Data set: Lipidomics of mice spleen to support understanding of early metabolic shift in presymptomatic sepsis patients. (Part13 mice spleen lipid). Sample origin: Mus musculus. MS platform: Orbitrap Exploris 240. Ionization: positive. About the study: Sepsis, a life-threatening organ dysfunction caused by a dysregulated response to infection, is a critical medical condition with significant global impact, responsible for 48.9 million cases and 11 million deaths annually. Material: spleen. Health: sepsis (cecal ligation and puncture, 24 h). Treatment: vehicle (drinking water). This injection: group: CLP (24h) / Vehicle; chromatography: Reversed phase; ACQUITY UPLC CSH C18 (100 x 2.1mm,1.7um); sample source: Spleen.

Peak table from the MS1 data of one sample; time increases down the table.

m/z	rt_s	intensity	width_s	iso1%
549.416	194	5.6e5	4	69
523.096	194	5.2e5	3	-
360.363	194	5.0e5	43	-
482.530	194	4.1e5	3	-
630.172	195	3.0e6	3	61
464.374	195	9.3e5	3	36
413.266	195	7.4e5	4	29
672.219	195	7.1e5	3	56
595.133	195	6.8e5	3	46
976.534	195	3.8e5	4	76
436.342	195	3.7e5	4	44
482.405	195	3.3e5	42	-
447.099	196	3.6e6	3	29
537.148	196	1.2e6	4	42
391.284	196	1.1e6	4	26
415.037	196	9.7e5	3	-
416.037	196	4.4e5	3	-
324.363	196	4.3e5	5	-
512.416	196	2.7e5	40	31
582.207	196	3.0e6	4	41
559.131	196	2.0e6	4	46
575.105	196	1.9e6	3	41
596.223	196	1.2e6	4	46
527.403	196	4.6e5	3	102
642.209	196	3.3e5	4	65
417.034	196	3.3e5	3	-
524.129	197	3.5e6	4	45
507.103	197	2.4e6	4	43
778.211	197	1.7e6	4	74
613.167	197	7.6e5	4	33
505.086	197	6.6e5	3	40
470.421	197	5.7e5	4	32
632.193	197	5.5e5	6	-
431.068	197	4.5e5	5	42
552.160	197	3.9e5	3	-
656.226	198	2.4e6	5	60
568.192	198	2.2e6	3	47
521.117	198	1.5e6	5	48
649.125	198	4.2e5	5	-
633.150	198	4.2e5	5	49
764.159	198	4.1e5	4	75
650.125	198	3.0e5	9	-
672.243	198	2.9e5	5	-
688.162	198	7.8e5	6	-
690.161	198	3.3e5	3	47
505.390	199	3.3e5	4	-
444.405	200	3.7e6	3	30
259.190	200	2.7e6	3	17
430.389	200	1.8e6	4	26
409.272	200	1.7e6	3	25
241.180	200	5.7e5	3	-
763.606	200	4.1e5	3	52
388.342	200	3.9e5	3	26
840.159	200	4.8e5	5	72
593.158	201	1.5e6	4	53
690.139	202	3.7e5	3	65
588.447	202	2.9e5	3	35
524.130	204	6.3e5	4	54
507.103	204	3.5e5	3	-
452.446	204	1.1e6	4	30
778.211	204	1.0e6	5	63
355.070	206	2.5e6	4	27
461.151	206	9.9e5	4	43
499.107	206	6.3e5	3	41
340.285	206	3.7e5	4	38
297.082	206	3.7e6	4	-
299.062	206	1.7e6	5	-
298.082	206	6.9e5	4	-
506.209	206	6.4e5	4	45
633.147	206	5.7e5	2	-
281.051	206	5.4e5	5	22
482.173	206	5.0e5	3	25
221.084	206	4.5e5	3	-
239.095	206	4.3e5	4	-
299.078	206	4.2e5	4	-
300.061	206	3.8e5	5	-
552.462	206	3.1e5	3	37
479.373	206	2.6e5	4	-
656.226	207	2.8e6	4	55
593.158	207	2.4e6	4	62
431.068	207	1.9e6	4	43
670.242	207	1.1e6	5	66
611.168	207	1.0e6	3	62
649.124	207	8.6e5	4	66
684.258	207	7.0e5	4	58
429.089	207	6.4e5	4	41
503.107	207	4.2e5	5	-
447.099	207	3.1e5	3	-
203.086	207	2.7e5	5	-
635.129	208	3.0e6	3	55
672.219	208	2.6e6	3	67
651.102	208	2.5e6	3	56
521.118	208	2.3e6	4	45
686.234	208	9.3e5	3	71
523.096	208	6.6e5	3	51
640.231	208	4.2e5	3	66
563.074	208	3.8e5	4	-
697.100	208	2.9e5	3	32
644.188	208	2.9e5	3	53
566.176	208	2.8e5	3	-
579.105	208	3.7e5	3	57
756.505	209	3.4e5	3	46
812.567	209	3.0e5	4	62
816.641	209	2.7e5	4	40
512.467	211	5.8e5	5	31
558.406	211	5.4e5	4	40
690.140	212	8.4e5	3	60
518.376	213	4.6e5	3	-
546.407	213	2.8e6	4	41
473.318	213	1.3e6	4	31
532.391	213	3.4e5	3	46
584.451	214	6.1e5	4	41
298.082	214	2.8e5	5	-
299.062	215	2.9e6	4	-
580.192	215	1.7e6	4	48
202.078	215	1.6e6	5	14
223.064	215	1.4e6	5	-
559.074	215	1.3e6	4	43
297.082	215	1.2e6	5	-
503.107	215	1.0e6	4	38
281.052	215	6.0e5	5	27
225.043	215	5.8e5	4	-
300.061	215	5.4e5	4	-
203.086	215	4.4e5	3	-
301.058	215	4.0e5	4	-
282.905	215	3.0e5	16	-
543.100	215	3.6e5	4	43
839.179	215	2.7e5	3	-
838.179	215	2.6e5	4	-
688.198	216	5.1e5	4	53
552.160	216	3.6e5	5	45
355.070	217	1.2e6	4	34
478.178	217	1.2e6	4	43
499.107	217	3.6e5	3	53
362.298	218	2.2e6	4	47
688.161	218	8.1e5	6	62
694.417	219	2.6e5	5	48
562.402	220	1.1e6	4	34
489.313	220	4.9e5	4	31
481.284	221	2.2e6	3	-
560.423	221	1.3e6	3	30
497.258	221	1.1e6	3	32
546.407	221	9.2e5	3	-
502.344	221	7.5e5	2	-
403.240	221	5.0e5	2	-
517.356	221	3.0e5	3	-
285.010	225	3.5e6	5	-
716.229	225	3.3e6	6	-
298.082	225	2.4e6	5	-
884.543	225	2.4e6	5	69
281.051	225	2.3e6	3	-
748.262	225	1.8e6	5	-
717.230	225	2.9e6	5	-
651.146	225	2.8e6	4	-
227.449	225	2.7e6	5	-
224.063	225	1.6e6	3	-
729.224	226	3.5e6	5	-
227.022	226	2.3e6	5	-
268.978	226	2.1e6	5	-
747.260	227	3.4e6	6	-
521.118	228	3.4e6	3	-
633.151	228	2.5e6	3	-
649.123	228	1.7e6	3	-
656.226	229	3.0e6	5	62
634.151	229	1.7e6	3	-
650.126	229	1.3e6	3	-
670.241	229	1.1e6	4	-
763.182	229	4.5e5	3	-
300.145	229	4.4e5	53	-
572.422	230	3.6e6	6	40
853.231	230	3.2e5	3	-
388.254	230	2.7e5	18	-
558.407	230	2.8e5	3	-
720.874	230	2.6e5	4	-
499.333	231	1.6e6	5	36
544.391	231	7.1e5	5	38
798.564	231	2.7e5	3	-
354.409	232	1.7e6	4	29
669.153	233	7.6e5	3	-
670.153	233	5.6e5	4	-
709.145	233	4.7e5	4	71
734.224	233	4.4e5	3	36
671.153	233	4.0e5	3	41
746.231	234	2.7e5	3	-
368.425	235	3.6e5	53	-
360.324	236	2.5e6	4	29
860.544	236	1.4e6	5	52
321.315	236	7.6e5	4	17
422.294	236	7.3e5	5	26
697.658	236	6.9e5	3	55
487.334	236	3.3e5	4	43
340.394	236	3.2e6	4	26
560.423	236	5.7e5	4	39
376.298	236	3.3e5	6	-
716.193	237	7.7e5	3	67
744.225	237	6.9e5	5	65
886.560	240	4.4e5	5	81
836.253	241	4.3e5	4	65
612.164	241	3.6e5	7	-
593.158	242	9.3e5	5	58
